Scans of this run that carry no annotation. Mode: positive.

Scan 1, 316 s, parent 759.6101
[184.0724, 56]
[185.0793, 4]
[701.5553, 100]
[724.5310, 3]

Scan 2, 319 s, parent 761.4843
[163.1097, 8]
[184.0730, 21]
[185.0762, 9]
[219.1735, 100]
[309.2762, 24]
[339.2905, 16]
[575.5002, 10]
[614.1819, 13]
[620.4833, 12]
[632.3259, 43]
[688.3896, 40]
[744.4676, 41]
[752.9569, 15]
[761.4843, 94]

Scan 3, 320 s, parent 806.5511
[133.0859, 2]
[184.0732, 7]
[309.2788, 21]
[310.2812, 2]
[414.2672, 1]
[564.3634, 1]
[661.4575, 2]
[661.4798, 1]
[696.5219, 1]
[724.5334, 1]
[800.8669, 3]
[801.2114, 3]
[803.9886, 1]
[806.5520, 100]

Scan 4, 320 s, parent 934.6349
[309.2779, 4]
[310.2825, 4]
[527.2897, 4]
[527.3127, 5]
[581.2386, 5]
[637.3191, 5]
[675.3502, 5]
[693.3325, 7]
[693.3604, 6]
[731.4222, 7]
[749.4139, 8]
[787.4726, 5]
[913.5291, 4]
[934.6320, 100]

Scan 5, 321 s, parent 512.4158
[85.0323, 3]
[89.0582, 5]
[133.0862, 9]
[177.1114, 5]
[239.1543, 1]
[265.1617, 1]
[283.1707, 1]
[327.2000, 41]
[453.3958, 4]
[495.3936, 4]
[510.8323, 1]
[512.4130, 100]

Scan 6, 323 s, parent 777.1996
[133.0852, 5]
[184.0720, 4]
[309.2778, 68]
[310.2826, 5]
[371.2265, 2]
[372.0948, 2]
[441.3623, 2]
[608.4677, 2]
[696.4991, 2]
[771.5209, 15]
[771.8434, 4]
[777.1969, 100]

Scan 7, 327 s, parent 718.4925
[89.0609, 3]
[133.0874, 4]
[184.0742, 18]
[185.0725, 4]
[247.2301, 3]
[265.2499, 6]
[309.2780, 79]
[310.2800, 5]
[353.3078, 3]
[459.3724, 7]
[503.3089, 3]
[589.4142, 3]
[712.8150, 30]
[718.4935, 100]

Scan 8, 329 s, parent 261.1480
[88.1140, 12]
[98.9768, 100]
[99.9821, 37]
[133.0768, 7]
[141.0371, 15]
[141.0488, 52]
[159.0288, 47]
[159.0374, 8]
[178.0592, 83]
[200.9635, 26]
[201.0906, 44]

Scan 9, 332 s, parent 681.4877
[59.0602, 5]
[133.0882, 4]
[184.0739, 4]
[219.1731, 64]
[283.2589, 4]
[309.2787, 11]
[310.2879, 13]
[496.2800, 9]
[509.1937, 38]
[552.3271, 27]
[565.2493, 28]
[621.3096, 100]
[681.4935, 89]

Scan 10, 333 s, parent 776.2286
[146.9788, 5]
[266.9978, 5]
[281.0490, 13]
[341.0162, 11]
[355.0679, 27]
[371.1002, 28]
[429.0890, 11]
[445.1183, 15]
[503.0994, 10]
[571.4655, 8]
[593.4503, 100]
[717.4391, 99]
[741.1924, 10]
[776.2265, 85]

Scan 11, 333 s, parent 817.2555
[59.0622, 10]
[179.1060, 31]
[184.0695, 25]
[219.1721, 51]
[220.1805, 8]
[470.2190, 9]
[632.3290, 9]
[730.5335, 100]
[752.5042, 13]
[758.4353, 7]
[800.4965, 15]
[800.5204, 28]
[800.5711, 18]
[817.2445, 45]

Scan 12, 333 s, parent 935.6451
[307.2622, 5]
[309.2793, 8]
[309.3073, 1]
[419.2309, 1]
[614.5112, 2]
[749.4327, 2]
[776.5091, 4]
[777.5135, 4]
[804.5829, 1]
[875.4198, 1]
[875.4855, 10]
[917.6953, 1]
[927.1296, 11]
[935.6412, 100]

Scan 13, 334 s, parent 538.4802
[85.0998, 1]
[88.1138, 44]
[165.0944, 5]
[279.1903, 3]
[283.0511, 4]
[307.2233, 1]
[335.2623, 3]
[409.3105, 5]
[409.3390, 2]
[451.3637, 3]
[451.3842, 35]
[503.4366, 2]
[538.4769, 100]

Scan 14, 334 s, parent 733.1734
[133.0827, 4]
[177.1138, 7]
[184.0733, 38]
[185.0771, 9]
[186.0753, 9]
[265.2571, 8]
[309.2780, 66]
[310.2799, 4]
[343.1812, 3]
[615.1834, 5]
[721.8176, 8]
[727.5013, 15]
[731.2009, 3]
[733.1709, 100]

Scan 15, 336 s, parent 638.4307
[88.1138, 20]
[223.0517, 2]
[279.1118, 3]
[453.1175, 3]
[509.1838, 12]
[565.2440, 9]
[621.3082, 55]
[638.4311, 100]

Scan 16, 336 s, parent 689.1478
[133.0840, 3]
[177.1089, 3]
[265.2520, 3]
[287.1457, 4]
[309.2790, 89]
[310.2812, 5]
[371.2246, 4]
[375.2056, 5]
[507.2915, 5]
[677.7911, 5]
[678.1315, 5]
[683.4699, 27]
[683.8024, 10]
[689.1419, 100]

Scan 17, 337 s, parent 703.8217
[184.0732, 100]
[309.2789, 42]
[685.5616, 6]
[698.1417, 8]
[698.4828, 3]
[703.8204, 37]

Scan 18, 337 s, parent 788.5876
[184.0732, 15]
[730.5350, 100]
[788.5842, 34]

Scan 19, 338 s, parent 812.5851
[184.0720, 18]
[569.4434, 4]
[693.4537, 3]
[752.4828, 3]
[752.5044, 7]
[754.5330, 88]
[812.5896, 100]

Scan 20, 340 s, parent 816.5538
[184.0722, 14]
[185.0807, 1]
[219.1723, 1]
[220.1786, 1]
[633.4574, 2]
[715.5604, 1]
[717.6149, 1]
[756.5212, 1]
[757.4094, 1]
[757.4506, 2]
[758.5605, 15]
[780.5419, 2]
[813.9944, 1]
[816.5462, 100]

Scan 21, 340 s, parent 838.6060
[184.0724, 10]
[780.5480, 100]
[838.5943, 29]

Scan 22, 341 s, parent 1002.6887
[133.0863, 1]
[177.1092, 1]
[309.2773, 18]
[353.3085, 1]
[419.2200, 1]
[463.2506, 1]
[740.5593, 1]
[994.1755, 12]
[1002.6859, 100]

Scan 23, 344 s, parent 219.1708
[54.9885, 6]
[98.9767, 100]
[158.9969, 11]
[159.0332, 46]
[203.1429, 16]
[219.1743, 60]

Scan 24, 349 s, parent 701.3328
[184.0760, 100]
[414.3271, 12]

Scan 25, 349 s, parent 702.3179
[125.0018, 5]
[184.0726, 100]
[185.0715, 7]
[312.3641, 32]
[667.5353, 6]
[684.5370, 19]

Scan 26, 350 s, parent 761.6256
[184.0721, 27]
[703.5694, 100]

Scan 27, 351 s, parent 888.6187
[184.0720, 9]
[627.5300, 5]
[628.5303, 32]
[830.5626, 100]

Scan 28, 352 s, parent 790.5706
[146.9803, 4]
[184.0726, 15]
[369.3505, 7]
[585.4842, 8]
[607.4672, 97]
[649.5087, 7]
[703.5743, 8]
[731.4583, 100]
[756.5477, 4]
[782.5618, 4]

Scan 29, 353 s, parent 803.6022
[184.0733, 100]
[219.1750, 6]
[220.1778, 5]
[413.2635, 57]
[598.4828, 3]
[619.4653, 8]
[620.4678, 50]
[743.4557, 6]
[744.4626, 47]
[744.5457, 4]
[745.5526, 61]
[778.5323, 5]
[782.5651, 44]
[783.5712, 39]

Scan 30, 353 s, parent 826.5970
[184.0728, 17]
[768.5512, 100]
[808.5837, 4]
[826.5920, 68]

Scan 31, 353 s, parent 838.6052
[184.0732, 10]
[653.5481, 3]
[780.5501, 100]

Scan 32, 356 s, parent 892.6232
[133.0841, 1]
[184.0727, 2]
[307.2676, 1]
[309.2774, 26]
[353.3060, 1]
[615.5299, 4]
[806.5433, 1]
[833.5824, 1]
[834.5872, 11]
[875.5070, 1]
[875.5942, 1]
[884.1048, 10]
[889.1739, 1]
[892.6196, 100]

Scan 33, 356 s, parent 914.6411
[184.0725, 6]
[309.2774, 21]
[782.5673, 4]
[783.5670, 7]
[829.5458, 9]
[854.5314, 2]
[856.5764, 72]
[906.1180, 9]
[914.6364, 100]

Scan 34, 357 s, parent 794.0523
[184.0736, 100]
[309.2820, 7]
[502.3236, 9]
[604.5422, 8]
[621.4898, 12]
[706.5372, 19]
[734.4705, 8]
[745.4774, 19]
[746.4736, 8]
[778.5317, 7]
[780.5120, 8]
[782.5660, 93]
[783.5701, 74]
[794.0433, 64]

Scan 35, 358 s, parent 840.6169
[184.0734, 18]
[657.4825, 5]
[781.4732, 6]
[782.5659, 100]

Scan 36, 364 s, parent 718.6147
[184.0729, 100]
[185.0755, 21]
[700.5739, 6]

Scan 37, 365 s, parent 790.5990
[184.0726, 34]
[649.5126, 8]
[732.5505, 100]
[756.5510, 5]

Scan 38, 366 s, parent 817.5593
[184.0734, 18]
[550.3264, 3]
[645.4834, 15]
[759.5669, 5]
[769.4755, 17]
[806.5646, 100]
[807.5638, 4]
[808.5740, 5]
[809.5739, 4]
[817.5667, 52]

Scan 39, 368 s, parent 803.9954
[184.0730, 43]
[185.0753, 4]
[782.5645, 73]
[783.5669, 100]
[784.5721, 46]

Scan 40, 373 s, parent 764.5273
[579.5319, 54]
[623.5000, 100]
[764.5225, 88]

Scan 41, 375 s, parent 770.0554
[184.0737, 4]
[579.5323, 12]
[580.5358, 100]
[752.5466, 6]
[758.5638, 16]
[759.5674, 14]
[770.0579, 5]

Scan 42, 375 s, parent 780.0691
[184.0727, 41]
[185.0766, 5]
[597.4819, 7]
[721.4772, 9]
[758.5650, 67]
[759.5666, 100]
[760.5723, 45]

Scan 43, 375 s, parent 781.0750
[146.9817, 11]
[184.0744, 34]
[185.0762, 5]
[575.4977, 26]
[597.4838, 83]
[598.4896, 14]
[721.4729, 100]
[722.4826, 14]
[758.5632, 24]
[759.5682, 35]
[760.5592, 16]
[760.5861, 18]
[761.5821, 16]
[762.5732, 9]

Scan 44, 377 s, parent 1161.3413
[184.0725, 12]
[721.4639, 5]
[758.5618, 96]
[759.5671, 31]
[760.5696, 9]
[780.5493, 52]
[781.5525, 45]
[782.5624, 100]
[783.5698, 12]
[784.5724, 11]
[804.5469, 22]
[805.5485, 22]
[806.5498, 20]
[1161.3285, 93]

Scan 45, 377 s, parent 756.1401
[184.0724, 100]

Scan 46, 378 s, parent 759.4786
[86.0980, 4]
[124.9997, 9]
[184.0723, 100]
[185.0749, 42]
[496.3363, 3]
[497.3381, 4]
[757.1464, 16]

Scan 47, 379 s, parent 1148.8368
[184.0723, 11]
[597.4943, 7]
[721.4754, 10]
[758.5632, 100]
[759.5652, 38]
[780.5462, 76]
[781.5493, 40]
[808.5922, 3]
[1148.8296, 89]

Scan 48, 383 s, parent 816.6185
[184.0726, 15]
[758.5639, 100]

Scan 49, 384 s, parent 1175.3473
[184.0720, 14]
[746.5648, 9]
[758.5634, 41]
[759.5605, 14]
[780.5432, 13]
[781.5438, 8]
[782.5652, 18]
[784.5772, 100]
[785.5858, 33]
[786.5886, 8]
[806.5621, 23]
[807.5635, 23]
[808.5782, 36]
[1175.3411, 73]

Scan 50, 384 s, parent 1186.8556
[758.5645, 16]
[759.5626, 9]
[780.5479, 14]
[781.5509, 11]
[782.5600, 11]
[784.5776, 30]
[785.5797, 15]
[804.5430, 7]
[806.5653, 36]
[807.5614, 19]
[808.5717, 21]
[809.5831, 9]
[830.5587, 12]
[1186.8435, 100]

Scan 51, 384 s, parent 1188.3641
[184.0741, 10]
[747.4884, 4]
[782.5690, 8]
[783.5635, 6]
[784.5793, 100]
[785.5797, 32]
[786.5814, 7]
[787.6008, 5]
[806.5590, 36]
[807.5601, 26]
[808.5789, 48]
[809.5839, 17]
[810.5925, 6]
[834.5921, 6]

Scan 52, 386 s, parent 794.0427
[184.0722, 54]
[185.0774, 8]
[623.5082, 5]
[747.4919, 8]
[758.5647, 5]
[759.5842, 4]
[780.5501, 26]
[781.5455, 24]
[782.5694, 6]
[783.5621, 6]
[784.5833, 59]
[785.5836, 100]
[786.5889, 48]
[794.0546, 25]

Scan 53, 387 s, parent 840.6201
[184.0730, 11]
[782.5651, 100]
[840.6080, 48]

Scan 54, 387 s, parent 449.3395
[59.0628, 59]
[432.2123, 5]
[449.3399, 100]

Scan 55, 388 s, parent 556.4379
[133.0860, 8]
[177.1133, 3]
[256.2698, 3]
[264.2649, 6]
[265.2524, 4]
[282.2816, 4]
[300.2915, 11]
[369.3464, 7]
[371.2257, 31]
[520.5085, 8]
[520.5240, 3]
[538.5165, 32]
[539.4092, 12]
[556.4398, 100]

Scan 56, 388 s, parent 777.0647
[184.0712, 6]
[309.2810, 5]
[502.3309, 5]
[530.5405, 4]
[548.5211, 4]
[601.5209, 5]
[635.5437, 4]
[648.9407, 4]
[710.4893, 7]
[718.5767, 7]
[747.5719, 4]
[768.5378, 4]
[769.5446, 9]
[777.0649, 100]

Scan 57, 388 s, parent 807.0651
[125.0002, 5]
[146.9822, 6]
[184.0723, 100]
[601.5175, 9]
[623.5031, 32]
[747.4890, 33]
[748.4896, 8]
[748.5536, 3]
[782.5817, 3]
[784.5792, 5]
[785.5699, 4]
[785.6026, 4]
[803.9955, 4]
[807.0569, 11]

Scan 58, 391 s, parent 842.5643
[184.0725, 10]
[783.4869, 3]
[784.5800, 100]
[842.5667, 24]

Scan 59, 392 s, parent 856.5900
[184.0719, 11]
[673.5131, 29]
[769.5817, 4]
[797.5047, 32]
[797.5781, 9]
[798.5848, 100]

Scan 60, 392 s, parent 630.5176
[145.1026, 3]
[149.1297, 2]
[163.1480, 3]
[175.1492, 3]
[241.1943, 7]
[259.2089, 7]
[263.2428, 4]
[311.2568, 3]
[333.2431, 13]
[335.2618, 7]
[337.2727, 58]
[595.4689, 21]
[613.4779, 44]
[630.5092, 100]

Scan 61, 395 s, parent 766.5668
[184.0728, 21]
[341.3039, 1]
[526.3271, 1]
[581.5380, 1]
[625.5154, 16]
[766.5666, 100]

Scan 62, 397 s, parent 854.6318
[184.0731, 11]
[796.5820, 100]
[854.6227, 42]

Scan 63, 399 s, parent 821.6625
[184.0723, 75]
[185.0758, 11]
[638.5101, 4]
[734.5657, 100]
[761.5804, 3]
[762.5135, 5]
[762.5941, 8]
[763.5872, 37]
[782.5489, 4]
[783.5740, 3]

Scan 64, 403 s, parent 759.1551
[124.9995, 3]
[184.0724, 100]
[185.0727, 8]
[734.5722, 3]

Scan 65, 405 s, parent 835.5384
[86.0980, 3]
[125.0000, 8]
[184.0723, 100]
[185.0749, 39]
[525.3709, 3]
[832.9354, 18]

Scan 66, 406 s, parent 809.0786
[184.0722, 100]
[603.5361, 7]
[625.5110, 17]
[673.5128, 12]
[724.5069, 6]
[749.5023, 18]
[760.5847, 67]
[761.5827, 43]
[782.5649, 63]
[783.5614, 47]
[797.4938, 6]
[797.5247, 5]
[798.5091, 12]
[809.0749, 42]

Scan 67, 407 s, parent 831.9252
[184.0730, 49]
[185.0755, 5]
[810.5946, 78]
[811.5989, 100]
[812.6066, 31]

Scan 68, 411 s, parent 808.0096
[184.0724, 38]
[185.0766, 5]
[786.5919, 67]
[787.5931, 100]
[788.5992, 44]

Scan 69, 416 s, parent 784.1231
[86.1020, 3]
[184.0728, 100]
[185.0744, 12]
[628.5225, 7]
[760.5699, 3]
[761.5941, 4]
[763.5946, 3]
[781.5339, 9]
[782.5539, 3]

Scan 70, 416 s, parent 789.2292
[124.9997, 3]
[184.0726, 100]
[185.0756, 32]
[186.0770, 17]
[774.5929, 3]
[786.5929, 4]

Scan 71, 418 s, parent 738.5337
[184.0730, 1]
[280.2992, 2]
[293.2801, 2]
[361.2728, 31]
[378.2752, 20]
[452.3236, 2]
[484.2832, 2]
[580.5309, 4]
[597.5245, 11]
[720.5119, 1]
[738.5364, 100]

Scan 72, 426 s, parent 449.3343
[59.0630, 58]
[350.3353, 7]
[414.2786, 5]
[449.3392, 100]

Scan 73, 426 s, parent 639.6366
[88.1138, 50]
[264.2681, 7]
[534.5233, 25]
[552.5346, 9]
[622.3171, 2]
[639.6360, 100]

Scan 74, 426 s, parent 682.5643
[269.2249, 4]
[287.2336, 3]
[293.2275, 6]
[311.2374, 7]
[337.2726, 100]
[361.2732, 20]
[385.2730, 16]
[647.5032, 16]
[665.5120, 27]

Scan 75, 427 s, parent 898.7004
[184.0734, 7]
[810.5922, 10]
[811.5980, 100]

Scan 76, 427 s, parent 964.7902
[413.2641, 17]
[574.5140, 100]
[964.7899, 55]

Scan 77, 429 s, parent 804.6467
[184.0725, 17]
[413.2638, 6]
[414.2657, 5]
[621.4801, 5]
[745.4763, 6]
[746.6019, 100]
[784.5648, 3]
[804.6394, 33]

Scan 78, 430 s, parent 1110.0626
[184.0782, 3]
[309.2743, 19]
[558.5449, 29]
[565.4498, 4]
[762.5862, 30]
[786.5819, 8]
[789.5793, 5]
[811.6274, 5]
[812.6157, 24]
[834.0911, 18]
[835.5776, 5]
[835.6143, 11]
[862.6368, 3]
[1110.0684, 100]

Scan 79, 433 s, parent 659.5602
[268.2124, 7]
[285.2203, 9]
[286.2235, 9]
[287.2377, 6]
[337.2734, 52]
[338.2756, 53]
[339.2886, 90]
[340.2921, 100]
[359.2570, 12]
[360.2604, 18]
[361.2749, 7]
[362.2783, 9]
[624.5016, 48]
[642.5147, 96]

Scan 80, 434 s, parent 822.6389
[184.0733, 14]
[185.0762, 1]
[579.5341, 1]
[580.5372, 2]
[639.5310, 1]
[721.5552, 2]
[763.5234, 2]
[763.6049, 3]
[764.6038, 19]
[822.6292, 100]

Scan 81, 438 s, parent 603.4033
[88.1132, 100]
[89.1172, 4]
[279.1083, 53]
[335.1711, 25]
[418.2556, 37]
[515.3909, 41]
[603.4048, 45]

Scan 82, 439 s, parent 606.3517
[215.1438, 19]
[223.0524, 41]
[224.0560, 23]
[271.2062, 37]
[272.2096, 47]
[279.1150, 100]
[280.1185, 87]
[297.1255, 18]
[298.1294, 17]
[335.1776, 69]
[336.1814, 89]
[343.0861, 15]
[494.1927, 23]
[550.2554, 37]

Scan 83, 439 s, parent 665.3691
[159.0808, 6]
[215.1420, 13]
[259.0711, 7]
[271.2058, 9]
[279.1143, 9]
[297.1232, 6]
[335.1750, 8]
[361.0929, 6]
[511.2014, 11]
[549.2491, 7]
[567.2602, 67]
[605.3083, 43]
[623.3218, 100]
[665.3690, 51]

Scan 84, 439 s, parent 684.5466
[173.1396, 4]
[267.2093, 4]
[295.2378, 4]
[313.2549, 4]
[335.2628, 3]
[337.2721, 24]
[339.2852, 11]
[363.2858, 3]
[387.2862, 13]
[389.3111, 3]
[624.3410, 4]
[649.5159, 19]
[667.5267, 36]
[684.5529, 100]

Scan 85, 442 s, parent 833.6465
[184.0719, 1]
[650.5789, 14]
[774.5705, 21]
[833.6425, 100]

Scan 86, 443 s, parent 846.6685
[184.0726, 10]
[788.6103, 100]
[846.6623, 22]

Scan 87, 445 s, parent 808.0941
[184.0731, 10]
[504.3435, 8]
[505.3435, 3]
[506.3574, 5]
[507.3575, 5]
[624.5690, 8]
[665.4441, 3]
[665.9507, 4]
[666.5838, 4]
[748.5640, 7]
[788.6033, 4]
[788.6287, 4]
[804.5651, 3]
[808.0860, 100]

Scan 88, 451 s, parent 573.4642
[59.0634, 22]
[185.1500, 1]
[285.2461, 2]
[286.2422, 2]
[299.2545, 3]
[313.2757, 2]
[314.2707, 1]
[387.2491, 2]
[537.4850, 2]
[538.4864, 15]
[556.4164, 1]
[573.4620, 100]

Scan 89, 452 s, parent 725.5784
[59.0632, 9]
[335.1246, 13]
[413.2649, 10]
[542.4833, 8]
[553.3295, 5]
[608.4042, 8]
[609.3828, 5]
[609.4137, 4]
[664.4734, 3]
[665.4521, 30]
[665.5104, 4]
[666.4837, 15]
[708.5118, 4]
[725.5706, 100]

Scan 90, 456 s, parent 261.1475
[98.9760, 100]
[99.9787, 6]
[141.0357, 30]
[159.0318, 87]
[201.0656, 27]

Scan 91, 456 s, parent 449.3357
[59.0636, 62]
[262.2556, 2]
[350.3392, 4]
[410.3051, 2]
[419.3107, 22]
[449.3376, 100]

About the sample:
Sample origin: Rattus norvegicus
Study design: Plasma metabolomics of rats selected for high or low response to training (HRT, LRT) or high or low intrinsic running capacity (HCR, LCR). Aged rats were trained or left untrained, and young, mature and old animals were compared.
Strain: low capacity runner (LCR)
Time: 4 week of age
Sex: Male
Material: plasma
Method: RP LC-QTOF
Treatment: untrained control
Dataset: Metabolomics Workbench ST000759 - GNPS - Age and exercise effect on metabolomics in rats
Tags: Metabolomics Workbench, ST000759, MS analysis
